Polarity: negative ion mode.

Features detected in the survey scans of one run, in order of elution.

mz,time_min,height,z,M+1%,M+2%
750.069,4.91,3.1e1,-,-,-
203.075,4.91,2.8e1,-,-,-
1804.200,4.91,2.4e1,1,100,-
651.196,4.91,2.2e1,-,-,-
1079.139,4.91,1.4e1,-,-,-
178.069,4.92,7.3e1,-,-,-
695.153,4.92,6.9e1,-,-,-
748.063,4.92,6.6e1,-,-,-
207.036,4.92,5.3e1,-,-,-
533.162,4.92,3.7e1,-,-,-
463.943,4.92,3.4e1,-,-,-
1093.311,4.92,2.7e1,-,-,-
710.152,4.92,1.7e1,-,-,-
342.117,4.93,3.9e1,-,-,-
463.137,4.93,3.3e1,-,-,-
700.117,4.93,2.4e1,-,-,-
206.098,4.93,2.4e1,-,-,-
396.019,4.93,2.3e1,-,-,-
150.035,4.93,2.2e1,-,-,-
619.058,4.93,1.2e1,-,-,-
768.041,4.94,4.8e1,-,-,-
351.022,4.94,3.6e1,-,-,-
465.938,4.94,3.0e1,-,-,-
224.152,4.94,2.2e1,-,-,-
549.120,4.94,1.8e1,-,-,-
944.331,4.95,1.1e1,-,-,-
351.163,4.96,2.6e1,-,-,-
263.068,4.96,7.1e0,-,-,-
781.283,4.96,7.1e0,-,-,-
225.072,4.97,5.5e1,-,-,-
749.073,4.97,1.8e1,-,-,-
535.192,4.97,1.7e1,-,-,-
340.080,4.98,4.6e1,-,-,-
134.020,4.98,4.0e1,-,-,-
187.947,4.98,3.9e1,-,-,-
729.077,4.98,3.3e1,-,-,-
695.143,4.98,2.9e1,-,-,-
699.127,4.98,2.2e1,-,-,-
554.926,4.98,2.1e1,-,-,-
1042.172,4.98,1.5e1,-,-,-
